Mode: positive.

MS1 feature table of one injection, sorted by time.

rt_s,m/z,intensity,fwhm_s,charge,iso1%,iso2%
918,101.967,2.6e1,28,-,-,-
918,585.227,1.9e1,10,-,-,-
918,172.991,1.0e1,8,-,-,-
919,147.935,2.3e1,9,-,-,-
919,496.421,1.4e1,7,-,-,-
919,928.281,1.2e1,13,-,-,-
919,527.442,1.1e1,9,-,-,-
919,468.408,8.1e0,17,-,-,-
919,575.132,5.1e0,8,-,-,-
920,245.884,2.3e1,10,-,-,-
920,171.152,1.4e1,27,-,-,-
920,606.358,1.3e1,11,-,-,-
920,283.272,1.1e1,6,-,-,-
920,685.226,9.1e0,6,-,-,-
921,135.976,2.2e1,15,-,-,-
921,759.591,2.1e1,4,-,-,-
921,270.284,1.7e1,8,-,-,-
922,145.960,2.6e1,26,-,-,-
922,140.979,2.3e1,7,-,-,-
922,432.269,1.9e1,10,-,-,-
922,103.960,1.2e1,8,-,-,-
922,106.912,1.0e1,16,-,-,-
923,780.538,2.7e1,4,-,-,-
923,715.475,2.6e1,6,-,-,-
923,658.516,2.5e1,7,-,-,-
924,702.565,2.0e1,8,-,-,-
924,756.572,1.4e1,9,-,-,-
924,678.300,5.1e0,9,-,-,-
925,339.347,1.1e1,5,-,-,-
925,691.499,9.1e0,10,-,-,-
926,228.205,1.9e1,10,-,-,-
926,142.101,7.1e0,10,-,-,-
926,118.966,6.1e0,6,-,-,-
927,128.033,5.1e0,7,-,-,-
928,108.910,1.3e1,8,-,-,-
928,380.357,8.6e0,8,-,-,-
929,716.542,1.8e1,10,-,-,-
929,438.393,1.1e1,10,-,-,-
929,757.577,9.1e0,9,-,-,-
929,496.432,9.1e0,9,-,-,-
929,281.257,8.1e0,7,-,-,-
929,106.909,6.1e0,8,-,-,-
931,658.523,2.8e1,11,-,-,-
931,740.532,1.2e1,15,-,-,-
931,179.070,8.1e0,13,-,-,-
933,102.095,2.2e1,32,-,-,-
933,139.993,1.6e1,21,-,-,-
933,245.889,1.5e1,9,-,-,-
934,149.936,2.6e1,53,-,-,-
934,153.131,1.1e1,28,-,-,-
934,584.509,1.0e1,9,-,-,-
934,651.486,7.1e0,9,-,-,-
935,406.341,3.2e1,5,-,-,-
935,485.425,2.7e1,10,-,-,-
935,486.403,6.1e0,4,-,-,-
935,105.960,4.1e0,13,-,-,-
936,449.278,3.1e1,11,-,-,-
936,391.291,2.9e1,7,-,-,-
936,614.498,2.6e1,32,1,46,-
936,482.404,2.1e1,8,-,-,-
936,607.126,9.1e0,7,-,-,-
937,621.275,2.0e1,12,-,-,-
937,145.955,1.9e1,10,-,-,-
937,685.245,1.0e1,8,-,-,-
937,304.890,5.4e0,7,-,-,-
938,570.472,2.9e1,37,-,-,-
938,450.274,1.1e1,6,-,-,-
938,128.032,6.1e0,8,-,-,-
938,454.371,6.1e0,10,-,-,-
939,182.964,3.1e1,9,-,-,-
939,756.569,2.7e1,12,-,-,-
939,172.988,1.1e1,10,-,-,-
939,357.273,7.1e0,6,-,-,-
940,526.436,2.5e1,5,-,-,-
940,245.884,2.0e1,5,-,-,-
940,340.362,1.4e1,9,-,-,-
940,427.385,1.3e1,8,-,-,-
940,142.994,1.2e1,7,-,-,-
940,428.385,8.1e0,7,-,-,-
940,124.093,5.1e0,12,-,-,-
941,690.475,2.3e1,24,-,-,-
941,672.457,1.9e1,6,-,-,-
941,112.090,8.1e0,6,-,-,-
941,112.521,5.1e0,7,-,-,-
942,669.310,3.1e1,3,-,-,-
942,538.174,1.5e1,14,-,-,-
942,103.958,9.1e0,16,-,-,-
942,282.223,7.1e0,7,-,-,-
942,929.269,5.1e0,8,-,-,-
943,282.289,1.8e1,10,-,-,-
943,396.354,1.3e1,9,-,-,-
943,229.152,1.1e1,10,-,-,-
943,821.517,3.0e0,10,-,-,-
944,385.356,2.6e1,9,-,-,-
944,102.078,1.2e1,20,-,-,-
944,106.908,1.2e1,4,-,-,-
944,223.993,1.0e1,5,-,-,-
944,279.158,9.1e0,6,-,-,-
945,137.972,5.1e0,10,-,-,-
945,585.231,4.1e0,12,-,-,-
946,611.477,2.5e1,5,-,-,-
946,715.479,2.1e1,5,-,-,-
946,440.362,1.7e1,31,-,-,-
946,256.267,1.1e1,9,-,-,-
946,108.908,1.1e1,17,-,-,-
946,651.450,1.0e1,10,-,-,-
946,392.287,1.0e1,9,-,-,-
946,102.132,9.1e0,8,-,-,-
947,184.989,2.3e1,20,-,-,-
947,269.179,1.3e1,6,-,-,-
947,171.156,1.2e1,17,-,-,-
947,646.366,1.1e1,10,-,-,-
947,659.519,7.1e0,9,-,-,-
947,108.518,5.1e0,7,-,-,-
948,112.018,2.0e1,5,-,-,-
948,241.893,6.2e0,6,-,-,-
949,526.445,2.4e1,15,-,-,-
949,449.270,1.9e1,14,-,-,-
949,438.393,1.6e1,6,-,-,-
949,427.395,1.4e1,8,-,-,-
949,684.216,7.4e0,8,-,-,-
949,441.361,6.1e0,8,-,-,-
950,410.350,9.1e0,9,-,-,-
950,566.327,7.4e0,7,-,-,-
951,570.462,2.8e1,23,-,-,-
951,228.198,1.5e1,13,-,-,-
951,139.988,1.0e1,13,-,-,-
951,350.263,8.1e0,6,-,-,-
951,663.468,7.1e0,15,-,-,-
952,756.555,2.7e1,11,-,-,-
952,391.292,2.4e1,8,-,-,-
952,366.319,9.2e0,6,-,-,-
953,610.198,1.9e1,18,-,-,-
953,615.498,9.1e0,12,-,-,-
953,927.269,7.1e0,7,-,-,-
954,170.100,1.9e1,14,-,-,-
954,482.405,1.7e1,9,-,-,-
954,144.983,1.5e1,5,-,-,-
954,612.193,1.1e1,10,-,-,-
954,174.983,6.1e0,9,-,-,-
955,614.486,2.2e1,10,-,-,-
955,471.262,8.1e0,16,-,-,-
955,408.363,7.4e0,7,-,-,-
956,650.455,2.1e1,10,-,-,-
956,813.532,1.7e1,6,-,-,-
956,136.019,9.1e0,6,-,-,-
956,142.103,8.1e0,4,-,-,-
957,352.326,1.3e1,6,-,-,-
957,103.091,6.4e0,8,-,-,-
957,120.059,4.1e0,11,-,-,-
958,684.224,8.1e0,11,-,-,-
958,269.177,8.1e0,7,-,-,-
958,503.357,6.1e0,7,-,-,-
958,100.960,5.1e0,6,-,-,-
959,440.373,1.5e1,12,-,-,-
959,112.087,1.5e1,13,-,-,-
960,102.092,3.0e1,16,-,-,-
960,106.909,8.1e0,6,-,-,-
961,228.203,2.0e1,9,-,-,-
961,399.328,9.1e0,10,-,-,-
961,313.235,5.1e0,9,-,-,-
962,282.286,1.6e1,11,-,-,-
962,335.279,1.3e1,6,-,-,-
962,146.986,1.0e1,5,-,-,-
962,482.838,6.1e0,6,-,-,-
962,295.234,4.1e0,9,-,-,-
963,611.210,1.4e1,6,-,-,-
963,385.357,7.1e0,9,-,-,-
964,391.295,2.3e1,5,-,-,-
964,431.260,1.5e1,8,-,-,-
964,108.909,1.4e1,7,-,-,-
964,716.212,9.1e0,13,-,-,-
964,229.146,8.1e0,17,-,-,-
964,124.089,7.1e0,12,-,-,-
964,450.284,7.1e0,6,-,-,-
964,223.995,5.1e0,13,-,-,-
965,102.131,1.4e1,21,-,-,-
965,144.985,1.4e1,6,-,-,-
965,136.024,1.0e1,12,-,-,-
965,106.905,9.1e0,9,-,-,-
965,186.988,7.1e0,5,-,-,-
966,139.992,8.1e0,5,-,-,-
966,454.374,8.1e0,7,-,-,-
967,484.412,1.8e1,12,-,-,-
967,352.316,1.1e1,13,-,-,-
967,101.960,4.1e0,9,-,-,-
967,108.513,3.0e0,10,-,-,-
968,271.281,2.7e1,12,-,-,-
968,147.934,2.5e1,9,-,-,-
968,537.175,1.6e1,14,-,-,-
968,153.133,6.1e0,11,-,-,-
968,113.017,4.1e0,7,-,-,-
968,127.122,4.1e0,5,-,-,-
968,217.106,4.1e0,7,-,-,-
969,101.505,6.1e0,8,-,-,-
969,663.465,5.1e0,6,-,-,-
970,658.518,1.2e1,9,-,-,-
970,614.493,1.2e1,9,-,-,-
970,498.406,7.1e0,7,-,-,-
970,832.259,2.0e0,9,-,-,-
971,337.277,1.0e1,7,-,-,-
971,459.352,4.1e0,3,-,-,-
972,171.151,1.9e1,10,-,-,-
972,138.978,7.1e0,9,-,-,-
973,236.175,1.0e1,7,-,-,-
973,146.989,8.1e0,8,-,-,-
973,283.287,5.6e0,10,-,-,-
974,139.998,6.1e0,8,-,-,-
975,630.206,1.7e1,3,-,-,-
975,171.154,1.3e1,10,-,-,-
975,339.347,1.2e1,11,-,-,-
975,136.028,8.1e0,8,-,-,-
976,149.938,1.7e1,8,-,-,-
976,101.962,5.1e0,8,-,-,-
976,223.075,2.0e0,4,-,-,-
977,170.100,1.8e1,22,-,-,-
977,622.301,1.4e1,9,-,-,-
977,112.017,7.1e0,11,-,-,-
977,542.442,3.0e0,7,-,-,-
977,101.660,2.0e0,8,-,-,-
978,751.278,4.1e0,11,-,-,-
979,605.280,1.8e1,4,-,-,-
979,419.152,1.2e1,6,-,-,-
979,417.291,2.0e0,7,-,-,-
980,390.137,1.1e1,8,-,-,-
980,236.166,9.1e0,6,-,-,-
980,704.245,2.0e0,8,-,-,-
981,291.253,1.1e1,4,-,-,-
981,339.356,1.0e1,13,-,-,-
983,182.963,8.1e0,7,-,-,-
983,658.540,6.1e0,3,-,-,-
983,572.468,2.0e0,10,-,-,-
984,106.907,8.1e0,12,-,-,-
984,114.092,3.0e0,9,-,-,-
985,103.958,1.5e1,18,-,-,-
985,788.624,6.1e0,6,-,-,-
985,100.969,2.0e0,5,-,-,-
986,146.985,1.0e1,6,-,-,-
986,297.098,4.1e0,7,-,-,-
987,100.012,8.9e0,5,-,-,-
987,142.997,3.0e0,9,-,-,-
988,147.937,2.7e1,68,-,-,-
988,270.287,9.1e0,12,-,-,-
988,174.130,4.1e0,6,-,-,-
988,101.009,3.0e0,6,-,-,-
989,243.886,1.7e1,6,-,-,-
989,102.129,1.5e1,14,-,-,-
989,124.087,5.1e0,5,-,-,-
990,199.184,9.1e0,5,-,-,-
991,142.101,1.2e1,7,-,-,-
992,103.092,7.1e0,9,-,-,-
992,396.347,5.1e0,5,-,-,-
993,228.204,1.0e1,9,-,-,-
993,211.170,3.0e0,9,-,-,-
993,100.016,3.0e0,8,-,-,-
994,309.227,4.5e0,13,-,-,-
995,108.082,3.0e0,6,-,-,-
997,170.099,1.4e1,7,-,-,-
997,142.099,1.3e1,9,-,-,-
1000,149.029,1.8e1,10,-,-,-
1000,187.129,5.1e0,7,-,-,-
1002,147.935,2.3e1,11,-,-,-
1002,146.984,1.0e1,17,-,-,-
1002,380.322,4.1e0,7,-,-,-
1003,112.089,7.1e0,10,-,-,-
1006,143.109,3.0e0,6,-,-,-
1007,142.102,1.3e1,6,-,-,-
1008,149.937,1.6e1,31,-,-,-
1009,102.093,2.9e1,9,-,-,-
1009,624.181,2.0e0,9,-,-,-
1010,146.988,7.9e0,10,-,-,-
1010,103.093,5.1e0,7,-,-,-
1010,453.786,2.0e0,8,-,-,-
1015,103.960,1.5e1,11,-,-,-
1021,146.983,7.1e0,10,-,-,-
1022,133.084,2.0e0,9,-,-,-
1024,144.987,1.7e1,18,-,-,-
1024,611.200,1.1e1,6,-,-,-
1025,482.404,4.1e0,3,-,-,-
1027,106.910,8.1e0,7,-,-,-
1027,195.127,5.1e0,10,-,-,-
1028,120.059,5.2e0,7,-,-,-
1029,338.352,1.6e1,12,-,-,-
1029,105.958,6.1e0,27,-,-,-
1029,245.905,2.0e0,6,-,-,-
1030,170.101,6.1e0,15,-,-,-
1030,136.027,5.1e0,5,-,-,-
1030,207.175,3.0e0,9,-,-,-
1031,103.960,1.7e1,16,-,-,-
1032,149.937,1.6e1,31,-,-,-
1032,147.937,1.6e1,17,-,-,-
1032,419.321,7.1e0,7,-,-,-
1034,108.081,3.0e0,8,-,-,-
1036,484.406,5.1e0,8,-,-,-
1037,144.990,1.6e1,10,-,-,-
1038,112.088,6.1e0,7,-,-,-
1038,226.173,3.0e0,7,-,-,-
1043,149.940,1.6e1,6,-,-,-
1043,120.058,5.1e0,8,-,-,-
1043,125.107,2.0e0,9,-,-,-
1045,103.089,5.1e0,15,-,-,-
1045,143.961,3.1e0,5,-,-,-
1045,116.111,3.0e0,8,-,-,-
1047,171.152,6.1e0,7,-,-,-
1048,199.195,3.0e0,8,-,-,-
1049,136.022,3.0e0,9,-,-,-
1052,147.935,1.8e1,29,-,-,-
1052,149.936,1.7e1,14,-,-,-
1054,195.125,6.1e0,6,-,-,-
1056,112.091,3.0e1,3,-,-,-
1056,108.080,8.1e0,10,-,-,-
1057,106.911,6.2e0,11,-,-,-
1058,610.186,4.1e0,9,-,-,-
1060,313.239,1.2e1,9,-,-,-
1061,658.529,5.1e0,8,-,-,-
1062,357.267,1.2e1,8,-,-,-
1062,684.207,9.7e0,8,-,-,-
1063,536.168,1.3e1,5,-,-,-
1063,391.288,3.0e0,8,-,-,-
1065,734.829,7.1e0,4,-,-,-
1069,560.729,2.5e1,6,-,-,-
1070,111.526,3.2e1,4,-,-,-
1070,102.511,3.2e1,5,-,-,-
1070,103.094,9.3e0,8,-,-,-
1073,158.008,2.6e1,12,-,-,-
1073,782.541,1.6e1,5,-,-,-
1074,208.947,8.1e0,5,-,-,-
1075,131.977,2.9e1,12,-,-,-
1075,511.724,1.8e1,7,-,-,-
1075,195.993,1.6e1,6,-,-,-
1076,144.986,2.9e1,7,-,-,-
1076,127.458,1.7e1,8,-,-,-
1076,389.791,1.0e1,12,-,-,-
1077,204.967,2.2e1,7,-,-,-
1077,599.643,2.1e1,14,-,-,-
1077,330.802,2.1e1,8,-,-,-
1077,176.976,1.7e1,17,-,-,-
1077,184.929,1.3e1,6,-,-,-
1078,365.794,2.8e1,8,-,-,-
1078,201.010,1.5e1,12,-,-,-
1079,638.633,2.9e1,8,-,-,-
1079,446.782,2.7e1,9,-,-,-
1079,639.608,2.2e1,10,-,-,-
1079,743.541,1.7e1,5,-,-,-
1079,829.477,1.7e1,8,-,-,-
1079,290.829,1.3e1,8,-,-,-
1079,841.480,1.2e1,8,-,-,-
1080,477.691,2.4e1,8,-,-,-
1080,681.578,1.5e1,9,-,-,-
1080,601.638,1.3e1,7,-,-,-
1081,478.699,3.2e1,11,-,-,-
1081,416.796,3.0e1,9,-,-,-
1081,255.858,2.8e1,10,-,-,-
1081,519.687,2.6e1,9,-,-,-
1082,253.863,3.2e1,11,-,-,-
1082,178.991,2.1e1,9,-,-,-
1082,741.531,1.6e1,9,-,-,-
1082,497.694,1.4e1,6,-,-,-
1082,645.613,1.0e1,12,-,-,-
1084,521.697,2.3e1,8,-,-,-
1084,548.664,2.1e1,13,-,-,-
1084,185.921,2.0e1,11,-,-,-
1084,454.780,1.9e1,12,-,-,-
1084,397.758,1.1e1,9,-,-,-
1084,861.457,1.0e1,8,-,-,-
1085,274.868,2.8e1,8,-,-,-
1085,547.663,2.5e1,6,-,-,-
1085,474.698,2.5e1,14,-,-,-
1085,438.762,2.2e1,6,-,-,-
1085,704.561,1.8e1,7,-,-,-
1085,823.486,1.4e1,8,-,-,-
1085,679.573,1.4e1,12,-,-,-
1086,110.981,1.2e1,9,-,-,-
1086,516.692,1.1e1,11,-,-,-
1086,397.758,1.1e1,9,-,-,-
1086,178.997,1.1e1,19,-,-,-
1087,445.767,2.9e1,13,-,-,-
1087,545.647,1.9e1,7,-,-,-
1087,546.642,1.4e1,9,-,-,-
1087,676.598,1.1e1,7,-,-,-
1087,956.381,8.1e0,6,-,-,-
1088,326.855,2.0e1,14,-,-,-
1088,438.773,1.8e1,17,-,-,-
1088,421.786,1.6e1,7,-,-,-
1088,158.004,1.0e1,6,-,-,-
1090,133.975,1.4e1,8,-,-,-
1091,255.854,1.9e1,6,-,-,-
1093,807.458,8.1e0,9,-,-,-
1094,125.969,1.8e1,19,-,-,-
1094,482.726,1.6e1,11,-,-,-
1094,133.979,8.1e0,9,-,-,-
1094,591.659,6.1e0,7,-,-,-
1095,419.781,1.0e1,11,-,-,-
1095,733.550,9.1e0,10,-,-,-
1096,382.852,2.1e1,12,-,-,-
1096,543.670,1.2e1,9,-,-,-
1096,276.864,9.1e0,9,-,-,-
1096,381.847,9.1e0,10,-,-,-
1097,377.850,1.4e1,7,-,-,-
1097,387.841,6.1e0,8,-,-,-
